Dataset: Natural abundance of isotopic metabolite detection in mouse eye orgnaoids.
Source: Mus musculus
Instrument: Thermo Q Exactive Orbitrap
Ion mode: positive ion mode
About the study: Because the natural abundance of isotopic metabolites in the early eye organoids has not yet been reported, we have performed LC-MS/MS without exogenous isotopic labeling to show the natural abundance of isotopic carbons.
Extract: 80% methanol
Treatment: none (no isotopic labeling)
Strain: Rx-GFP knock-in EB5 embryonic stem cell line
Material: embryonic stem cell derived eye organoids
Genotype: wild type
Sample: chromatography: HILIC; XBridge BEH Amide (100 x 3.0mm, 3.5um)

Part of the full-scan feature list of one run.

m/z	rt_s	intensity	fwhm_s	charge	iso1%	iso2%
173.1375	1077	7.5e4	26	-	-	-
175.1267	1080	1.8e5	20	-	-	-
111.0552	1080	8.2e4	54	-	-	-
130.0911	1080	6.7e4	8	-	-	-
175.1437	1081	5.0e5	46	-	-	-
243.6592	1081	8.4e4	18	-	-	-
163.0534	1081	6.5e4	26	-	-	-
90.0577	1081	6.0e4	26	-	-	-
132.0966	1083	2.3e5	21	-	-	-
175.1290	1083	8.7e4	10	-	-	-
160.1524	1083	7.8e4	26	-	-	-
120.0840	1083	6.9e4	18	-	-	-
126.0913	1083	6.2e4	21	-	-	-
151.1171	1083	6.1e4	15	-	-	-
118.0773	1086	3.0e5	7	-	-	-
133.0989	1086	9.7e4	147	-	-	-
116.0745	1086	9.2e4	36	-	-	-
222.6553	1088	1.0e5	36	-	-	-
146.1706	1088	9.3e4	28	-	-	-
118.0904	1088	8.7e4	16	-	-	-
134.1085	1088	5.8e4	11	-	-	-
132.0975	1091	1.9e5	15	-	-	-
269.1622	1093	2.2e5	30	-	-	-
116.1085	1093	2.0e5	33	-	-	-
123.0598	1093	1.0e5	20	-	-	-
187.1355	1093	9.4e4	20	-	-	-
231.1622	1093	9.1e4	33	-	-	-
114.0702	1093	9.1e4	30	-	-	-
241.0493	1093	7.5e4	21	-	-	-
118.0602	1093	7.5e4	59	-	-	-
123.0403	1093	6.6e4	11	-	-	-
206.1306	1093	6.6e4	13	-	-	-
298.0962	1093	6.6e4	20	-	-	-
230.1685	1093	6.0e4	16	-	-	-
247.2021	1093	5.8e4	15	-	-	-
101.0894	1096	8.2e4	16	-	-	-
132.0969	1098	2.2e5	44	-	-	-
132.1085	1098	9.7e4	263	-	-	-
226.0730	1098	6.1e4	8	-	-	-
92.0616	1100	2.3e5	277	-	-	-
130.1242	1100	1.3e5	80	-	-	-
132.1114	1101	7.6e4	49	-	-	-
279.6767	1104	9.0e4	18	-	-	-
171.1225	1104	8.1e4	46	-	-	-
154.1224	1104	7.4e4	31	-	-	-
129.0927	1104	7.4e4	18	-	-	-
186.1328	1104	6.5e4	13	-	-	-
99.0552	1106	1.0e5	318	-	-	-
123.0598	1106	1.0e5	46	-	-	-
114.0703	1106	9.7e4	15	-	-	-
75.0634	1106	8.5e4	20	-	-	-
60.0810	1106	7.7e4	90	-	-	-
117.0924	1106	7.3e4	34	-	-	-
149.1097	1106	7.1e4	23	-	-	-
217.1044	1106	7.1e4	20	-	-	-
190.1358	1106	6.9e4	48	-	-	-
170.1644	1106	6.6e4	10	-	-	-
87.0916	1106	6.5e4	38	-	-	-
144.9820	1106	5.7e4	7	-	-	-
114.0929	1108	9.4e4	38	-	-	-
98.9187	1108	7.2e4	18	-	-	-
241.0490	1108	7.0e4	8	-	-	-
118.0827	1113	9.2e4	44	-	-	-
263.1970	1113	8.0e4	41	-	-	-
300.6447	1113	6.9e4	10	-	-	-
131.0912	1114	4.5e5	26	-	-	-
277.2123	1114	7.1e4	62	-	-	-
75.0631	1116	8.6e4	13	-	-	-
77.0725	1118	2.3e5	11	-	-	-
123.0519	1118	1.9e5	26	-	-	-
170.1642	1118	6.0e4	25	-	-	-
116.1085	1119	2.3e5	30	-	-	-
230.1864	1119	8.5e4	74	-	-	-
241.1740	1119	7.5e4	33	-	-	-
171.0867	1119	6.0e4	8	-	-	-
123.0843	1121	1.1e5	295	-	-	-
89.0419	1121	7.0e4	10	-	-	-
235.1745	1121	6.9e4	20	-	-	-
105.0739	1124	8.4e4	34	-	-	-
142.1047	1124	7.7e4	13	-	-	-
154.1223	1124	7.3e4	15	-	-	-
127.0978	1124	6.6e4	20	-	-	-
226.0730	1124	5.7e4	18	-	-	-
125.0982	1126	9.2e4	16	-	-	-
183.1587	1126	7.1e4	46	-	-	-
187.1903	1126	7.0e4	20	-	-	-
146.1710	1127	1.0e5	20	-	-	-
116.0746	1127	9.7e4	25	-	-	-
144.0928	1127	8.5e4	30	-	-	-
146.1365	1127	8.0e4	25	-	-	-
196.1797	1127	7.0e4	26	-	-	-
171.1854	1129	4.6e5	62	-	-	-
143.1182	1129	1.7e5	75	-	-	-
130.1242	1129	1.5e5	66	-	-	-
116.0672	1129	1.1e5	118	-	-	-
114.0629	1129	9.6e4	77	-	-	-
114.0703	1129	8.7e4	20	-	-	-
75.0635	1129	8.7e4	18	-	-	-
149.1097	1129	7.0e4	8	-	-	-
247.1482	1129	6.8e4	10	-	-	-
141.1116	1131	7.9e4	31	-	-	-
139.1139	1131	6.9e4	41	-	-	-
116.1085	1132	2.6e5	11	-	-	-
115.0768	1132	8.7e4	62	-	-	-
277.2123	1132	7.4e4	16	-	-	-
206.1479	1134	1.2e5	128	-	-	-
172.1710	1134	1.1e5	102	-	-	-
144.9273	1134	9.8e4	34	-	-	-
145.1068	1134	9.4e4	11	-	-	-
132.1095	1134	8.1e4	26	-	-	-
198.1417	1134	7.4e4	15	-	-	-
184.1802	1134	6.6e4	16	-	-	-
146.1706	1136	1.0e5	11	-	-	-
114.0702	1136	7.9e4	11	-	-	-
87.0917	1136	7.6e4	16	-	-	-
128.9534	1136	7.4e4	54	-	-	-
276.1798	1136	6.9e4	21	-	-	-
122.0712	1137	8.0e4	30	-	-	-
196.1331	1137	7.9e4	23	-	-	-
160.1526	1139	7.2e4	36	-	-	-
116.1082	1141	2.2e5	10	-	-	-
227.1851	1142	9.7e4	82	-	-	-
203.1395	1142	8.3e4	30	-	-	-
142.1047	1142	7.0e4	8	-	-	-
75.0553	1144	9.1e4	71	-	-	-
169.1429	1144	7.9e4	11	-	-	-
181.1428	1144	7.8e4	77	-	-	-
155.1275	1144	7.5e4	8	-	-	-
131.0718	1144	7.3e4	46	-	-	-
126.0773	1145	1.3e5	85	-	-	-
123.0843	1145	1.0e5	39	-	-	-
74.0785	1147	1.0e5	108	-	-	-
123.0598	1147	9.3e4	10	-	-	-
233.1684	1147	9.0e4	43	-	-	-
186.1773	1147	8.9e4	13	-	-	-
186.1414	1147	8.6e4	11	-	-	-
263.1967	1147	7.6e4	11	-	-	-
171.1408	1147	7.6e4	13	-	-	-
123.0515	1149	1.0e5	25	-	-	-
193.1625	1149	8.6e4	10	-	-	-
78.9556	1150	8.1e4	80	-	-	-
204.1518	1150	8.1e4	25	-	-	-
184.1707	1150	7.8e4	36	-	-	-
96.9217	1152	4.0e5	8	-	-	-
112.8957	1152	3.6e5	8	-	-	-
206.0271	1152	2.9e5	110	-	-	-
132.0971	1152	2.2e5	56	-	-	-
232.2021	1152	8.0e4	80	-	-	-
174.0331	1152	7.8e4	11	-	-	-
198.1224	1154	1.0e5	80	-	-	-
103.1229	1154	8.9e4	34	-	-	-
260.2054	1154	8.6e4	210	-	-	-
151.1172	1154	8.5e4	26	-	-	-
146.1706	1155	1.2e5	18	-	-	-
162.1050	1155	9.7e4	20	-	-	-
77.0731	1155	8.6e4	10	-	-	-
60.0810	1155	8.0e4	16	-	-	-
132.1085	1155	7.8e4	15	-	-	-
165.1384	1159	9.5e4	23	-	-	-
143.1180	1160	1.7e5	72	-	-	-
124.0523	1160	1.1e5	385	-	-	-
168.0516	1160	8.8e4	26	-	-	-
114.0929	1160	8.7e4	36	-	-	-
165.0441	1160	8.6e4	26	-	-	-
231.1620	1160	8.4e4	43	-	-	-
198.1419	1160	8.4e4	11	-	-	-
180.1127	1160	7.8e4	16	-	-	-
207.0778	1162	1.7e5	95	-	-	-
247.0035	1162	1.3e5	89	-	-	-
202.1174	1162	1.2e5	350	-	-	-
123.0505	1162	1.1e5	161	-	-	-
168.1021	1162	7.8e4	11	-	-	-
281.0477	1163	1.2e5	72	-	-	-
160.1529	1163	8.5e4	20	-	-	-
239.1484	1163	8.3e4	53	-	-	-
298.1867	1165	3.0e5	61	-	-	-
146.1702	1165	1.4e5	48	-	-	-
75.0634	1165	1.1e5	28	-	-	-
123.0595	1165	1.0e5	31	-	-	-
204.1518	1167	8.9e4	13	-	-	-
132.1111	1168	9.3e4	56	-	-	-
92.0616	1170	2.5e5	85	-	-	-
225.1697	1170	1.1e5	131	-	-	-
181.0968	1170	1.0e5	33	-	-	-
309.0941	1170	9.2e4	56	-	-	-
187.1901	1170	6.7e4	16	-	-	-
219.1432	1172	1.6e5	418	-	-	-
118.0905	1172	9.8e4	28	-	-	-
170.1642	1172	9.0e4	15	-	-	-
120.0928	1172	8.7e4	36	-	-	-
184.1805	1172	8.3e4	28	-	-	-
151.1173	1172	8.2e4	10	-	-	-
182.1642	1173	1.2e5	90	-	-	-
116.0747	1173	9.9e4	15	-	-	-
186.1774	1173	9.6e4	18	-	-	-
126.0912	1173	9.1e4	61	-	-	-
134.0992	1173	8.6e4	34	-	-	-
139.1139	1173	8.4e4	33	-	-	-
155.1276	1173	8.3e4	34	-	-	-
230.1863	1175	8.4e4	41	-	-	-
